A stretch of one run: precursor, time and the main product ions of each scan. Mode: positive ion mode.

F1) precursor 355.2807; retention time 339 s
-----
115.0858 = 283
159.0717 = 135
172.0736 = 446
184.0789 = 149
214.1170 = 184
242.1602 = 220
352.2833 = 198
353.2651 = 276
355.2779 = 999
-----

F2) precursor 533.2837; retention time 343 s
-----
94.0712 = 58
95.0863 = 201
97.0683 = 124
107.0858 = 47
111.0790 = 94
125.0935 = 71
135.1152 = 161
139.1488 = 137
153.1263 = 427
154.1336 = 62
157.1264 = 62
161.1285 = 58
163.1483 = 624
171.1364 = 165
172.1451 = 51
181.1574 = 309
189.1469 = 88
196.2075 = 99
199.1701 = 424
244.0290 = 75
363.3019 = 62
433.1548 = 105
435.1531 = 73
437.3100 = 51
448.1704 = 64
530.3608 = 58
531.3821 = 182
533.2813 = 999
-----

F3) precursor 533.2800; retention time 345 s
-----
99.0819 = 60
115.0790 = 51
123.1194 = 54
125.0935 = 79
135.1180 = 239
137.1259 = 105
153.1268 = 428
157.1321 = 49
163.1481 = 283
167.1388 = 51
171.1378 = 250
175.0678 = 46
181.1606 = 350
182.1518 = 54
199.1675 = 332
200.1649 = 63
334.7149 = 51
335.1348 = 49
369.1817 = 51
375.1830 = 62
433.1661 = 91
434.1730 = 49
477.2064 = 46
489.0512 = 59
526.1704 = 57
530.5882 = 49
531.3885 = 173
533.2802 = 999
-----

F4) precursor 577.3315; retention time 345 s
-----
107.0001 = 76
149.0176 = 108
179.1738 = 80
181.0730 = 118
196.9850 = 97
211.1334 = 69
233.1132 = 340
261.1324 = 66
290.1468 = 83
379.1631 = 999
380.1766 = 191
381.1953 = 69
382.3702 = 55
397.1920 = 62
405.1832 = 94
407.2058 = 763
408.1996 = 232
470.2056 = 111
547.0789 = 80
559.3732 = 90
575.4066 = 215
-----

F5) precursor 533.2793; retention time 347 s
-----
83.0805 = 65
85.1028 = 65
93.0660 = 72
97.0681 = 63
98.1071 = 56
101.0584 = 44
110.1079 = 61
111.1148 = 55
135.1135 = 205
153.1251 = 415
154.1340 = 125
163.1479 = 248
164.1561 = 48
171.1401 = 114
181.1572 = 297
199.1705 = 166
226.1555 = 61
245.1551 = 46
249.1637 = 60
282.1135 = 51
318.7570 = 48
433.1459 = 133
434.1689 = 51
447.1643 = 109
477.2112 = 53
478.2144 = 72
531.3781 = 116
533.2787 = 999
-----

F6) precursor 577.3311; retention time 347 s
-----
147.0011 = 57
209.0358 = 63
223.1649 = 60
233.1063 = 128
234.1138 = 83
243.1385 = 57
262.1373 = 103
288.1844 = 77
361.1660 = 57
379.1696 = 999
380.1888 = 88
406.4411 = 74
407.2020 = 408
408.2171 = 120
577.3246 = 51
-----

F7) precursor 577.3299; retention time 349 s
-----
104.9853 = 66
171.0009 = 84
200.1105 = 58
233.1160 = 165
241.1098 = 53
251.1196 = 56
261.1476 = 168
284.1573 = 51
309.2127 = 61
379.1711 = 999
380.1750 = 216
381.1877 = 36
407.1989 = 587
408.2133 = 173
419.3419 = 51
519.3199 = 48
-----

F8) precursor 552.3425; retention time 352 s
-----
153.1264 = 103
163.1412 = 140
169.0453 = 345
174.1242 = 119
175.0591 = 144
181.1624 = 103
197.0832 = 123
211.1276 = 999
229.1369 = 107
239.1622 = 341
260.1698 = 140
264.1227 = 86
266.1570 = 86
296.1930 = 86
332.1536 = 123
357.0708 = 107
357.1932 = 909
359.2302 = 95
375.8742 = 86
385.2191 = 407
386.2268 = 82
409.1647 = 78
409.2869 = 867
410.2892 = 90
550.6174 = 111
-----

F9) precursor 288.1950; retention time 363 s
-----
130.0606 = 52
133.0509 = 48
146.0578 = 129
154.0625 = 60
156.0787 = 48
158.0519 = 40
159.0704 = 52
162.0598 = 54
175.0625 = 329
176.0639 = 127
186.0544 = 384
188.0657 = 223
188.9008 = 63
189.0805 = 48
202.0898 = 35
203.0878 = 40
286.1789 = 311
288.1960 = 999
-----

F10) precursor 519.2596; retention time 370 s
-----
251.0388 = 51
261.1373 = 99
307.1090 = 51
308.1152 = 80
313.2161 = 70
363.1755 = 292
364.1646 = 56
419.2329 = 46
463.0723 = 62
475.1667 = 54
504.2507 = 54
515.4053 = 56
519.2603 = 999
-----

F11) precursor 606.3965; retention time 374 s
-----
193.1832 = 49
199.9933 = 43
228.1391 = 29
234.1236 = 41
286.1753 = 43
308.3503 = 45
407.2230 = 39
449.1728 = 47
457.3153 = 65
505.2675 = 55
584.5404 = 49
603.4410 = 69
606.4020 = 999
-----

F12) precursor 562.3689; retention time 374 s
-----
83.0863 = 96
158.9591 = 77
181.1638 = 109
200.1737 = 83
274.1723 = 102
360.2460 = 70
465.2834 = 93
503.4351 = 112
519.2627 = 156
520.2577 = 45
562.3693 = 999
-----

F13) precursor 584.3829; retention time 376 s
-----
84.0827 = 45
102.0944 = 49
123.1192 = 43
128.1055 = 34
187.0570 = 32
239.1537 = 54
240.1504 = 45
246.1140 = 49
255.1559 = 40
265.1595 = 45
270.1967 = 41
311.2982 = 160
315.1819 = 46
326.2548 = 38
327.3496 = 37
329.1281 = 41
368.3552 = 324
369.3620 = 147
372.2370 = 37
385.2336 = 61
386.2194 = 51
437.3241 = 94
451.4313 = 43
455.2587 = 51
519.2620 = 34
570.3101 = 38
582.4655 = 77
584.3847 = 999
-----

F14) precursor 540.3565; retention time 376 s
-----
227.0381 = 47
286.1858 = 46
288.2059 = 37
419.2109 = 35
441.2505 = 69
455.2179 = 34
497.2744 = 111
498.2915 = 51
511.1957 = 42
515.2889 = 57
538.0404 = 35
540.3574 = 999
-----

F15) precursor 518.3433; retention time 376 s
-----
150.1399 = 66
175.0084 = 76
251.0386 = 138
363.1795 = 191
451.4042 = 72
477.2388 = 69
515.3806 = 49
516.3790 = 56
518.3416 = 999
-----

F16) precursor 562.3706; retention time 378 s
-----
111.0865 = 34
135.1177 = 30
163.1492 = 36
181.1602 = 108
182.1550 = 23
199.0836 = 22
213.1011 = 38
221.1315 = 34
245.2247 = 22
273.2018 = 21
288.1950 = 21
382.2904 = 31
423.3846 = 25
488.5146 = 56
496.3369 = 30
519.2523 = 18
541.5453 = 23
544.3823 = 26
559.4244 = 175
560.4249 = 36
562.3746 = 999
-----

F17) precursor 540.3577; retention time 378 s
-----
141.0573 = 49
252.0495 = 28
281.1184 = 36
290.1570 = 36
326.2087 = 33
329.1165 = 32
349.1767 = 38
441.2233 = 75
442.2281 = 29
497.2837 = 82
498.2799 = 57
510.1987 = 46
511.1742 = 97
540.3586 = 999
-----

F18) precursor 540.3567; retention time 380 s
-----
89.0578 = 56
97.0994 = 46
168.9894 = 36
200.9497 = 37
221.1410 = 43
260.1592 = 34
312.1898 = 39
333.1880 = 33
377.1973 = 31
441.3169 = 30
460.4826 = 62
497.2812 = 27
512.2545 = 36
537.3701 = 30
540.3569 = 999
-----

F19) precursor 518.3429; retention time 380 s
-----
155.0929 = 61
179.0965 = 52
189.1376 = 61
255.2066 = 27
353.2982 = 30
363.1811 = 20
373.2583 = 48
385.2624 = 46
482.5169 = 34
485.3496 = 28
515.4006 = 56
516.1115 = 69
516.4000 = 41
518.3500 = 999
-----

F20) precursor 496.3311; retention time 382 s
-----
122.0675 = 79
142.0584 = 68
243.1230 = 81
246.1340 = 68
356.3241 = 71
369.2911 = 58
396.3907 = 269
441.2234 = 68
496.3311 = 999
-----

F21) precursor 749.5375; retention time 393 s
-----
221.1410 = 56
245.1249 = 76
272.2017 = 125
276.1704 = 51
284.2909 = 47
287.1354 = 64
362.3052 = 51
394.3744 = 56
399.3651 = 73
418.2368 = 44
441.3170 = 59
449.1992 = 49
462.2764 = 86
473.3613 = 49
551.1256 = 91
706.3997 = 71
710.0129 = 54
749.5363 = 999
-----

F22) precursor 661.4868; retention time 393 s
-----
288.2058 = 70
301.2165 = 75
302.2130 = 62
334.9824 = 65
381.2906 = 112
496.3937 = 65
549.4359 = 57
658.4329 = 67
661.4879 = 999
-----

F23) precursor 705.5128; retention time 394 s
-----
158.9587 = 63
175.1432 = 35
226.9514 = 41
255.1556 = 39
288.2065 = 41
290.1785 = 42
327.2224 = 125
332.1065 = 35
340.2293 = 42
361.2622 = 57
362.9362 = 47
386.2763 = 41
521.2672 = 32
702.5078 = 44
703.4881 = 35
705.5131 = 999
-----

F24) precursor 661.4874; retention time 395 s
-----
122.0745 = 62
162.0517 = 54
191.0886 = 60
197.0291 = 52
213.1288 = 42
233.1779 = 68
287.1784 = 62
319.2460 = 44
320.8653 = 56
351.3237 = 48
359.3383 = 58
377.1847 = 41
449.3474 = 54
463.2496 = 41
659.3105 = 29
661.4894 = 999
-----

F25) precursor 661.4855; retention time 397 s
-----
134.9993 = 41
260.1596 = 94
286.1812 = 43
301.2169 = 67
647.4717 = 36
659.3059 = 25
661.4865 = 999
-----

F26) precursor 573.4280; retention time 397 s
-----
173.0828 = 63
175.0592 = 110
188.0611 = 61
196.1090 = 76
242.1899 = 42
260.1596 = 70
270.1905 = 72
271.1829 = 57
272.1991 = 135
286.1763 = 155
288.0980 = 47
288.2040 = 53
289.1918 = 59
294.1998 = 93
295.2066 = 51
312.1903 = 40
317.1771 = 42
381.2322 = 63
424.3038 = 76
455.2456 = 72
477.5736 = 44
528.1165 = 44
529.5090 = 42
553.3583 = 87
573.4307 = 999
-----

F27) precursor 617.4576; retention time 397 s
-----
187.1182 = 56
195.0660 = 33
226.9519 = 26
260.1735 = 33
275.2817 = 24
278.2085 = 33
286.1753 = 48
291.1137 = 25
293.2930 = 24
305.2129 = 36
422.9918 = 24
445.2634 = 28
446.2863 = 28
519.3491 = 33
596.9659 = 24
617.4581 = 999
-----

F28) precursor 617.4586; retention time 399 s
-----
226.9588 = 53
230.9246 = 53
261.1671 = 57
276.1802 = 41
286.1740 = 59
289.2122 = 53
303.0216 = 65
333.2453 = 69
379.1673 = 49
493.4001 = 39
549.7929 = 63
568.8629 = 37
576.3983 = 39
593.1382 = 47
601.2228 = 55
611.4725 = 49
615.4986 = 37
617.4583 = 999
-----

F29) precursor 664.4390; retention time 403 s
-----
134.0972 = 61
144.0789 = 63
172.0695 = 75
188.0960 = 91
235.0608 = 68
260.1801 = 93
286.1706 = 43
288.1736 = 45
289.1917 = 72
314.2208 = 68
354.2817 = 63
370.8733 = 54
377.2247 = 82
381.2988 = 50
439.2843 = 66
625.6000 = 57
660.5125 = 50
661.5001 = 52
662.4905 = 48
664.4378 = 999
-----

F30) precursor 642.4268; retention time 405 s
-----
161.1039 = 31
172.1446 = 41
179.1136 = 27
226.9516 = 37
227.0765 = 31
227.1629 = 37
283.2639 = 47
284.2802 = 57
286.1724 = 57
288.1842 = 33
306.2714 = 28
306.9411 = 46
379.2216 = 26
471.1098 = 36
514.3776 = 30
591.5266 = 41
602.2097 = 36
607.8857 = 30
640.9233 = 38
642.4236 = 999
-----

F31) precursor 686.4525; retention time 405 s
-----
80.0583 = 44
211.1237 = 44
226.9516 = 40
227.0861 = 44
260.1593 = 52
289.1589 = 55
291.1351 = 61
295.2281 = 45
297.2689 = 66
311.3008 = 35
378.2257 = 32
402.3643 = 39
515.3612 = 42
568.3175 = 40
613.3516 = 34
620.4286 = 45
642.4041 = 39
651.4021 = 37
680.0679 = 61
686.4601 = 999
-----

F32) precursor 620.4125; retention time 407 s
-----
144.0791 = 38
166.0938 = 34
191.0539 = 33
221.1414 = 48
243.1234 = 48
275.1232 = 29
286.1646 = 39
287.1360 = 25
377.2228 = 30
385.2632 = 30
391.2041 = 28
399.2894 = 32
405.1445 = 34
611.4282 = 34
617.3501 = 25
617.4500 = 46
620.4144 = 999
-----

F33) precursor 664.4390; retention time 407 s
-----
133.0880 = 104
142.8956 = 54
166.0938 = 54
221.1319 = 47
236.0687 = 33
254.0781 = 35
254.1898 = 57
260.1700 = 47
271.1830 = 60
302.2136 = 35
311.2828 = 28
385.1756 = 32
393.2745 = 38
426.1575 = 44
485.3225 = 37
535.3339 = 44
588.2145 = 59
594.4769 = 32
599.4139 = 55
639.3874 = 35
664.4402 = 999
-----

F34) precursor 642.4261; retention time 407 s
-----
89.0640 = 44
166.0938 = 74
172.1115 = 91
177.1063 = 49
221.1319 = 63
226.1173 = 44
226.9424 = 72
239.1344 = 61
257.2274 = 44
260.1532 = 70
272.1917 = 63
283.2820 = 70
286.1691 = 46
288.1919 = 42
327.2232 = 59
375.2075 = 46
376.3443 = 55
391.1915 = 38
475.3058 = 44
505.7407 = 42
515.3476 = 38
555.3397 = 68
564.1320 = 36
630.8892 = 82
639.3874 = 36
639.5486 = 74
642.4306 = 999
-----

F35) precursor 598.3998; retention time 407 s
-----
77.0084 = 35
112.1305 = 30
133.0880 = 69
144.0714 = 59
155.1011 = 56
200.0656 = 46
202.0450 = 28
219.2213 = 35
288.2011 = 38
302.2136 = 27
380.2622 = 30
455.3274 = 28
474.1392 = 31
521.5015 = 34
554.4388 = 31
594.9122 = 27
596.2909 = 180
598.4000 = 999
-----

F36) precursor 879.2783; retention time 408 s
-----
116.0525 = 67
128.1435 = 15
172.1154 = 191
286.0334 = 60
287.0331 = 12
288.0333 = 20
471.1053 = 999
472.1065 = 191
473.1021 = 406
474.1043 = 73
475.0966 = 15
864.8742 = 10
-----

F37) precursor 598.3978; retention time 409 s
-----
83.0457 = 20
133.0807 = 23
134.9995 = 13
146.0985 = 17
147.0864 = 19
155.9996 = 24
177.1149 = 15
226.9618 = 16
232.1092 = 14
235.0514 = 15
258.1588 = 18
260.1709 = 14
266.1575 = 22
269.2387 = 14
284.1841 = 13
286.1756 = 47
298.2155 = 17
344.2517 = 13
355.0747 = 15
357.0353 = 17
452.5436 = 21
499.0259 = 27
508.2385 = 23
524.9284 = 22
577.3967 = 17
595.3885 = 16
596.2864 = 200
598.4020 = 999
-----

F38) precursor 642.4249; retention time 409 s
-----
158.9593 = 32
186.0475 = 25
260.1702 = 56
265.1186 = 22
274.1726 = 28
276.1606 = 21
286.1799 = 21
288.2063 = 24
303.2120 = 29
311.2690 = 29
321.3119 = 31
334.3069 = 20
335.7887 = 22
344.7842 = 32
357.2039 = 20
428.4374 = 26
435.2063 = 29
455.3355 = 36
481.2449 = 26
529.3777 = 24
533.3156 = 22
543.2688 = 26
548.5262 = 26
597.9951 = 35
598.4258 = 43
635.6057 = 30
638.6144 = 21
642.4308 = 999
-----

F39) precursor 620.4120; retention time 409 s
-----
89.0581 = 22
133.0881 = 26
161.1285 = 27
260.0777 = 23
391.3052 = 19
415.2796 = 32
481.3708 = 17
491.2812 = 21
559.4034 = 21
577.5465 = 20
585.3891 = 22
614.2059 = 20
617.1296 = 12
617.5617 = 20
617.9343 = 20
618.3677 = 22
618.5031 = 21
620.4144 = 999
-----

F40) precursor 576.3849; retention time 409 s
-----
116.0033 = 21
232.9744 = 37
243.9294 = 22
259.1635 = 37
260.1599 = 25
280.0833 = 28
291.1083 = 26
298.1385 = 28
330.2400 = 26
403.2225 = 25
421.2373 = 29
445.1945 = 31
511.2609 = 63
523.1627 = 29
537.3116 = 50
539.3090 = 20
543.2682 = 63
544.2796 = 25
557.3549 = 54
576.3873 = 999
-----

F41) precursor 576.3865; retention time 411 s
-----
112.0697 = 13
226.9521 = 13
250.1207 = 9
261.1066 = 13
288.2064 = 12
299.0392 = 9
305.0736 = 10
317.1432 = 10
336.1508 = 9
347.1856 = 9
371.1684 = 14
376.2083 = 11
405.2986 = 11
421.9962 = 12
445.1885 = 9
446.1923 = 9
457.2065 = 11
515.3477 = 9
535.3805 = 9
537.3130 = 38
538.3145 = 10
542.3329 = 18
544.2644 = 14
562.4528 = 10
567.6198 = 10
569.3220 = 10
573.4006 = 12
576.3892 = 999
-----

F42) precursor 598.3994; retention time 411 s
-----
172.0781 = 17
177.1063 = 23
266.1470 = 16
272.1286 = 9
286.1754 = 11
287.1468 = 8
288.2404 = 11
295.1082 = 8
311.2451 = 11
314.2141 = 11
340.6654 = 9
350.3934 = 17
371.0579 = 9
421.2371 = 9
441.2906 = 10
444.3092 = 8
445.2906 = 9
484.2979 = 9
497.2701 = 12
498.3068 = 9
509.4173 = 10
516.2163 = 8
522.9729 = 10
572.0935 = 9
590.0248 = 9
595.9979 = 9
596.2943 = 140
598.4031 = 999
-----

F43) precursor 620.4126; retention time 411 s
-----
157.0842 = 49
226.9568 = 22
231.2068 = 27
232.2159 = 22
275.1127 = 21
339.2903 = 39
543.2685 = 35
573.2986 = 43
616.9782 = 17
617.4791 = 18
618.1296 = 36
620.4096 = 999
-----

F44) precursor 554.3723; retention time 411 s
-----
119.0791 = 21
142.9489 = 21
144.0714 = 23
155.0773 = 23
166.0856 = 18
200.1017 = 24
255.2276 = 19
257.1457 = 14
260.1623 = 36
304.3339 = 16
313.2658 = 30
324.2550 = 18
333.2120 = 27
404.2341 = 21
442.9934 = 26
445.3041 = 17
457.1793 = 18
505.3252 = 16
529.3774 = 14
550.6629 = 25
551.0542 = 9
551.3895 = 50
551.6720 = 20
552.3975 = 43
552.6349 = 15
552.8411 = 14
554.3735 = 999
-----

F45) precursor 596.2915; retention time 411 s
-----
177.1148 = 53
179.1652 = 58
201.2214 = 81
213.0178 = 43
222.1379 = 49
243.1831 = 51
289.1703 = 41
291.2444 = 49
362.9372 = 49
421.2240 = 45
465.2425 = 51
489.4741 = 51
497.2879 = 58
557.3997 = 62
561.2138 = 43
569.2823 = 38
570.1588 = 43
582.3698 = 55
594.5703 = 41
596.2941 = 999
-----

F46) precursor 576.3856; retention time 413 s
-----
90.9749 = 16
116.0175 = 8
166.0959 = 16
203.1245 = 9
257.1454 = 12
261.1062 = 11
261.1989 = 17
290.0812 = 13
300.1445 = 11
361.1538 = 11
368.1402 = 8
445.1902 = 11
469.2654 = 11
530.2277 = 17
537.3115 = 53
538.2576 = 14
543.4610 = 14
557.3840 = 11
573.4854 = 6
574.2599 = 11
574.5043 = 10
576.3864 = 999
-----

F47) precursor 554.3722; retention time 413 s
-----
93.9906 = 29
146.0905 = 32
184.1046 = 20
211.1423 = 16
226.9422 = 18
239.1243 = 15
263.1911 = 20
313.1708 = 27
317.0861 = 25
320.3066 = 15
330.2858 = 17
364.3225 = 28
377.1977 = 23
486.2352 = 15
498.9823 = 23
551.3893 = 31
552.4362 = 10
554.3748 = 999
-----

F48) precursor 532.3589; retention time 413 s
-----
139.1410 = 17
219.1644 = 25
292.0714 = 17
329.2593 = 35
372.3971 = 23
470.7026 = 35
479.3162 = 18
532.3622 = 999
-----

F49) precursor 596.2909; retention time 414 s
-----
120.0478 = 68
140.0070 = 99
278.1765 = 76
339.3133 = 68
391.1910 = 79
422.8604 = 71
431.3708 = 62
433.0538 = 150
442.2285 = 68
497.2668 = 243
498.2827 = 40
596.2908 = 999
-----

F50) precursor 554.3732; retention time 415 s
-----
83.0861 = 7
177.1123 = 8
239.1237 = 7
260.1692 = 11
270.1858 = 10
270.9827 = 7
272.1953 = 9
287.8484 = 8
289.2777 = 9
313.8022 = 7
315.1926 = 7
370.3080 = 10
377.2092 = 7
403.8484 = 9
416.2527 = 9
435.2178 = 7
443.3139 = 7
468.3672 = 7
487.1341 = 8
488.8380 = 9
510.8409 = 7
513.6254 = 10
523.4814 = 12
537.3398 = 7
551.3823 = 20
551.6205 = 7
552.3740 = 8
554.3732 = 999
-----

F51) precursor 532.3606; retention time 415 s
-----
172.1109 = 11
177.0972 = 10
200.0018 = 11
203.1422 = 13
215.0781 = 15
219.1734 = 12
220.1749 = 11
223.1263 = 26
236.2149 = 10
252.0896 = 11
289.9069 = 12
327.1184 = 10
329.0929 = 21
329.2401 = 21
406.2346 = 8
450.0907 = 10
469.3748 = 21
487.3733 = 11
519.8417 = 14
525.2915 = 18
529.3641 = 8
529.5516 = 8
530.2119 = 8
530.3533 = 9
532.3594 = 999
-----

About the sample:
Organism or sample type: Pseudomonas aeruginosa
Acquired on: microTOF LC
Preparation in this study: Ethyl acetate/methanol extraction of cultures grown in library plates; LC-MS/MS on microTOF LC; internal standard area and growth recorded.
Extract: ethyl acetate/methanol
Genotype: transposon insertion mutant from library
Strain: PA14
Project: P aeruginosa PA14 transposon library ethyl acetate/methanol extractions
